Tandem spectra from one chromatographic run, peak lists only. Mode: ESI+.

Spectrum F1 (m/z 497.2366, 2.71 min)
437.2361,109
438.2388,23
495.2423,1000
497.2373,132

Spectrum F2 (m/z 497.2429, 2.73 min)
437.2386,107
438.2375,21
495.2419,1000
497.2390,74

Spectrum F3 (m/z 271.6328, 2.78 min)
145.0185,115
161.0639,272
163.0283,118
174.0747,105
183.0795,243
189.0437,202
196.0865,132
205.0924,148
207.0541,430
218.1001,91
227.1055,265
233.0690,370
249.1192,1000
251.0802,561

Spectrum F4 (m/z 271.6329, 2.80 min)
145.0175,184
161.0642,251
163.0288,340
174.0738,97
183.0803,117
189.0436,295
205.0922,194
207.0555,370
218.1024,138
227.1041,363
233.0729,400
249.0812,93
249.1182,1000
251.0813,457

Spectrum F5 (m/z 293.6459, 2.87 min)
145.0172,196
161.0650,405
163.0288,193
183.0769,161
189.0447,220
196.0858,228
207.0551,416
218.0980,283
227.1037,160
233.0687,444
249.1171,336
251.0788,454
271.1291,1000
277.0965,399

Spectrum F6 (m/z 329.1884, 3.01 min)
89.0600,1000
90.0630,53
102.0696,94
133.0854,478
134.0895,76
144.0772,387
149.0391,57
166.0907,304
177.1131,315
179.1176,45
188.1030,175
199.1243,67
221.1389,135
283.1776,94

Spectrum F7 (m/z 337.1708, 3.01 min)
89.0602,318
133.0858,202
144.0784,118
166.0918,144
177.1124,130
188.1038,147
210.1169,73
251.0805,75
277.0967,59
315.1556,70
318.1989,83
318.6982,44
329.1896,70
337.1700,1000

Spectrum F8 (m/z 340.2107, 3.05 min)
80.0551,172
87.0451,46
89.0598,1000
90.0633,80
102.0683,236
107.0710,40
124.0812,198
133.0868,800
146.0952,127
155.0999,207
164.1052,65
177.1117,297
199.1276,68
221.1400,85

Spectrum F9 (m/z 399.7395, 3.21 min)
80.0547,203
89.0603,1000
103.0399,464
124.0801,248
133.0868,978
155.0995,159
177.1130,882
199.1278,277
221.1390,430
243.1517,431
265.1640,135
384.2358,589
384.7316,254
392.7473,181

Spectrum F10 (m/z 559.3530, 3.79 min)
89.0601,107
125.0971,36
133.0847,80
197.1190,44
215.1284,1000
216.1331,115
259.1546,153
303.1791,103
347.2055,51
523.3140,173
524.3179,40
541.3250,184
542.3242,58
559.3530,170

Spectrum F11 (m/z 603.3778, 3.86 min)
89.0596,110
125.0971,40
133.0871,91
197.1168,64
215.1286,1000
216.1296,115
259.1546,162
303.1800,114
347.2078,66
567.3406,127
568.3442,45
585.3471,151
586.3525,53
603.3783,181

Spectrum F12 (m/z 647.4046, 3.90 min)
89.0596,103
133.0855,84
177.1142,64
197.1178,60
215.1287,1000
216.1331,112
259.1549,132
303.1816,130
347.2064,58
611.3630,151
612.3649,46
629.3750,166
630.3792,91
647.4053,475

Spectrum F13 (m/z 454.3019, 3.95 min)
109.1011,32
123.1206,29
133.0839,51
173.1151,43
175.1072,29
197.1127,69
199.1333,1000
200.1384,104
229.1404,38
391.2412,39
419.2654,161
421.2822,44
452.3166,32
454.3002,171

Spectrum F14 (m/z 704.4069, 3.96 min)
89.0616,193
131.0714,103
133.0885,208
168.1152,86
186.1216,118
215.1295,1000
227.1261,82
241.1437,86
259.1610,103
288.1859,78
303.1839,181
701.2593,108
702.4393,92
704.4103,625

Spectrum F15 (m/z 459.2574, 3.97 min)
98.0654,47
124.0891,56
177.1123,41
182.1068,42
199.1274,114
201.1320,42
287.1505,58
361.0370,38
376.6845,67
383.1711,39
418.1017,40
433.0835,48
456.2601,52
459.2586,1000

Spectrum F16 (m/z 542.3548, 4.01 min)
87.0406,73
89.0577,151
102.0670,99
133.0869,231
177.1116,99
188.1015,60
199.1333,1000
200.1357,118
210.1157,60
265.1674,60
287.1771,67
437.2396,50
507.3200,161
542.3541,270

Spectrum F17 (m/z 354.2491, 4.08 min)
80.9213,45
83.0509,39
93.0713,29
127.0684,34
129.0704,37
143.1074,1000
144.1134,164
159.0864,32
213.0161,39
233.1174,47
293.1383,96
293.9918,35
337.2220,159
338.2223,46

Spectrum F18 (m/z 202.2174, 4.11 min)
137.0257,37
137.1291,51
141.9348,40
177.9563,51
179.0229,68
180.9874,45
184.1687,31
184.2020,42
190.9668,33
202.2181,1000

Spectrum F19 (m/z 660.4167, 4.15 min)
89.0594,400
131.0686,127
139.1146,153
177.1122,161
221.1357,225
229.1450,1000
246.2436,173
265.1641,156
273.1774,187
405.2444,149
471.8180,151
643.3975,144
657.3801,166
660.4207,729

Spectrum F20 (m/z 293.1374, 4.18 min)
107.0826,89
117.0703,86
133.1002,91
134.0097,50
139.0771,61
155.1414,152
202.0720,78
208.9706,78
233.1115,158
237.1752,78
238.9371,69
259.0452,66
283.9001,102
293.1381,1000

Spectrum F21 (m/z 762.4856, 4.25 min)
121.0650,41
133.0835,72
177.1105,78
199.1335,1000
200.1410,159
203.1325,46
372.7092,44
462.2673,46
641.2126,60
663.4240,43
683.3884,58
727.4363,43
728.4617,59
762.4792,525

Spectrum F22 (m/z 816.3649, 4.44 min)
89.0593,156
133.0889,296
193.0487,275
237.0786,334
297.0330,173
359.0775,232
385.0894,475
429.1213,1000
430.1203,482
473.1438,342
517.1627,224
716.4556,184
799.3321,311
816.3635,653

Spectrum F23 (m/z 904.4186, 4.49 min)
89.0573,263
115.0562,155
193.0509,182
237.0748,158
341.0763,167
385.0979,224
429.1135,1000
430.1218,304
473.1441,397
517.1868,146
757.7313,170
887.3971,182
902.4906,143
904.4297,657

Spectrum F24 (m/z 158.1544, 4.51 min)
106.9890,76
112.0899,78
126.9762,110
140.0655,64
141.0759,99
143.9749,70
158.1564,1000

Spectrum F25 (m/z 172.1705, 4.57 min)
95.0834,61
172.1708,1000

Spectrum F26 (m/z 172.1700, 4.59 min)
104.0082,89
131.9298,77
132.9582,83
153.9627,77
172.1711,1000

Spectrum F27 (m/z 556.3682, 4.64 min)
89.0619,139
117.0914,110
133.0848,275
135.0778,104
169.1242,1000
177.1110,101
384.0419,83
479.3214,85
512.2776,97
539.3491,381
541.3947,127
553.2516,142
554.2814,91
556.3734,527

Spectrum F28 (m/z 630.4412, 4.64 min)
87.0449,188
89.0606,512
133.0882,346
144.0776,198
171.1402,278
177.1139,271
181.1608,222
225.1844,1000
226.1895,201
243.1978,262
613.4175,179
627.2731,247
627.3383,191
630.4458,593

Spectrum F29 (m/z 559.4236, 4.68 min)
117.0908,810
175.1316,608
176.1345,322
213.1485,260
225.1830,260
233.1746,354
242.1222,146
251.1850,231
291.2214,254
525.2866,167
541.3934,1000
542.3972,462
556.3566,228
559.4213,561

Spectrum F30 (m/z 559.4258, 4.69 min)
103.0787,196
117.0892,284
161.1318,186
175.1349,1000
177.1143,297
233.1723,385
291.2172,457
292.2164,180
479.2366,183
541.3956,997
542.4026,672
557.2964,735
557.3641,259
559.4260,987

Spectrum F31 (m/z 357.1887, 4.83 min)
75.0429,23
95.0844,28
155.1331,21
171.1431,21
177.1308,18
179.1372,28
187.0616,26
189.1496,20
191.1521,25
262.2332,22
267.0941,19
355.2081,32
355.2473,24
357.1882,1000

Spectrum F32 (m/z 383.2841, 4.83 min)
171.1387,1000
172.1422,123
365.2541,110
366.2588,28

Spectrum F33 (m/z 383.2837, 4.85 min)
171.1385,1000
172.1423,125
365.2530,140
366.2582,33

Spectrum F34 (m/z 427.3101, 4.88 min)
133.0866,23
171.1384,1000
172.1417,125
409.2800,175
410.2831,46
427.3068,21

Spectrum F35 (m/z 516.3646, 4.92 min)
89.0598,41
133.0860,41
171.1387,1000
172.1423,115
497.3328,180
498.3368,46
514.3594,226

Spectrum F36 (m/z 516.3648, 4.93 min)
89.0597,37
133.0862,47
171.1386,1000
172.1422,107
177.1116,24
497.3331,240
498.3367,57
514.3594,318

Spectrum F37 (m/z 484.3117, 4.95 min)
103.0391,40
171.1388,1000
172.1417,104
467.2836,53
484.3121,212

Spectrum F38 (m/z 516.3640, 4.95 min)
89.0596,44
133.0866,51
171.1387,1000
172.1420,113
497.3324,181
498.3347,42
514.3584,228

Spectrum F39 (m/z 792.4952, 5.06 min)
87.0447,32
89.0598,72
103.0431,65
133.0854,95
171.1388,1000
172.1434,99
263.1432,31
297.1964,36
309.2568,43
714.5346,35
775.4717,100
776.4693,41
790.5012,38
792.4973,690

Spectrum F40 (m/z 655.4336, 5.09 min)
98.9851,101
147.1186,114
307.2430,96
325.2524,624
326.2560,114
335.2369,94
353.2469,190
354.2511,64
371.2590,1000
372.2638,266
373.2696,62
389.2683,617
390.2728,124
655.4323,189

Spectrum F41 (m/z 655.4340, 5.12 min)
98.9850,103
145.1029,53
147.1173,88
307.2430,67
325.2536,555
326.2553,141
329.1969,48
353.2486,163
354.2503,50
371.2589,1000
372.2614,287
389.2698,489
390.2741,137
655.4319,161

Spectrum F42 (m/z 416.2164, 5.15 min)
87.0436,22
107.0857,32
119.0855,1000
120.0880,124
135.0815,138
136.0859,48
149.1304,23
221.1505,45
281.1792,26
341.1939,23
373.1418,26
391.1431,63
409.1544,21
414.1570,20

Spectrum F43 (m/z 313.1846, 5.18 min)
91.0540,163
93.0702,130
105.0449,101
124.0679,147
135.1191,124
141.0021,117
159.0098,202
167.1097,111
193.1230,104
279.2283,117
296.1693,121
296.2432,137
311.2664,137
313.1854,1000

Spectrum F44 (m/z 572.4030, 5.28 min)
131.0912,57
177.1070,61
185.1538,1000
186.1582,136
269.2086,91
309.2879,61
479.2732,59
497.2799,91
555.3731,123
556.3894,96
569.2918,175
569.3369,69
570.2897,121
572.4007,407

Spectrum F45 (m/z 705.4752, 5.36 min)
119.0854,75
163.1518,65
337.2535,207
339.2681,70
355.2626,586
356.2639,137
357.2794,1000
358.2838,234
373.2726,580
374.2707,201
375.2839,64
387.1584,71
405.1602,82
703.4233,94

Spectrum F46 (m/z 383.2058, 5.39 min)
81.0693,83
83.0099,94
87.0415,83
143.0336,94
160.0548,97
174.0772,108
199.1665,188
204.1481,97
221.1297,94
267.1175,104
291.0223,101
323.1848,115
348.2461,111
383.2030,1000

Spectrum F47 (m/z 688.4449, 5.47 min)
87.0433,208
131.0711,85
171.1406,1000
172.1443,68
175.1481,75
176.1505,97
344.2234,82
357.1366,122
358.1519,76
359.1515,79
361.1471,84
371.1533,82
611.4429,70
688.4410,802

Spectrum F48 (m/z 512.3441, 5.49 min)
87.0408,91
133.1000,85
171.1379,1000
172.1413,150
273.1879,136
330.1769,122
389.1974,116
451.2434,93
451.2791,95
509.2346,245
509.2652,197
509.3140,158
510.2495,103
512.3472,594

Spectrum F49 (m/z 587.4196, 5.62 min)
89.0601,45
133.0864,56
199.1701,1000
200.1734,132
569.3898,130
570.3931,44
587.4196,112

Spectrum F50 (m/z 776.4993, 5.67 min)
87.0442,46
89.0587,75
133.0853,139
199.1696,1000
200.1760,139
325.2698,58
383.1531,104
401.1696,64
419.1794,139
727.3844,54
728.3647,62
773.4705,54
774.4620,44
776.4988,512

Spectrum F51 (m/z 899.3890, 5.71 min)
193.1027,91
277.1947,133
337.2403,148
397.2306,84
483.2668,87
820.6005,110
825.5549,80
839.3936,157
840.3844,111
841.3735,81
896.4261,122
896.4837,103
897.4109,619
899.3942,1000

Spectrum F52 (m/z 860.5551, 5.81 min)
133.0848,93
171.1389,892
172.1441,125
197.1197,84
199.1351,74
215.1299,449
216.1298,93
227.2011,117
259.1554,113
281.2442,64
339.2567,68
777.5961,63
781.5057,68
860.5586,1000

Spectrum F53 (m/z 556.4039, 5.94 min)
89.0603,82
133.0855,95
171.1369,43
177.1175,70
210.1207,29
213.1851,1000
214.1877,77
221.1353,45
265.1668,32
281.2510,31
539.3761,98
540.3818,30
553.2988,31
556.4023,211

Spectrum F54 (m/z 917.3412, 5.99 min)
149.0238,167
171.1365,47
193.0495,134
194.0578,41
377.2444,38
385.0911,62
423.2914,35
577.1355,1000
578.1398,292
579.1390,104
580.1316,22
820.5924,24
825.5562,31
843.4426,22

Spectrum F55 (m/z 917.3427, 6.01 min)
131.0859,40
149.0237,165
193.0511,136
199.1357,32
249.1650,33
377.2466,30
385.0856,62
425.2857,33
577.1345,1000
578.1364,287
579.1418,61
784.4188,30
913.4268,36
913.5405,35

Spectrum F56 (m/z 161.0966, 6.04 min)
91.0568,50
97.0188,73
105.0742,148
106.0735,52
119.0832,54
121.0670,81
128.0619,37
131.0504,127
143.0863,38
145.0666,46
146.0750,62
161.0973,1000

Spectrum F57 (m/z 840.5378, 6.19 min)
89.0597,17
133.0859,24
227.2015,95
228.2051,63
229.2079,22
639.3565,26
836.5849,67
837.5078,27
837.5859,28
838.0105,19
840.5374,1000

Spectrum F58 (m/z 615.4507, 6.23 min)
89.0601,44
133.0868,52
177.1133,29
227.2015,1000
228.2049,149
597.4212,152
598.4237,49
615.4510,168

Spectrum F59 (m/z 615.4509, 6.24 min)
89.0599,42
133.0863,51
177.1123,24
227.2013,1000
228.2047,160
597.4210,162
598.4244,52
615.4506,178

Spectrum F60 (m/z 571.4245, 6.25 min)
89.0598,37
133.0861,43
227.2013,1000
228.2047,156
553.3952,131
554.3985,48
571.4244,90

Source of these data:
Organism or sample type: Homo sapiens
Instrument: maXis
Study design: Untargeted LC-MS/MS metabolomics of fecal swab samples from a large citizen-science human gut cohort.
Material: feces
Extract: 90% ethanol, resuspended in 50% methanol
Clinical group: healthy
Dataset: AmericanGut3K dataset
MassIVE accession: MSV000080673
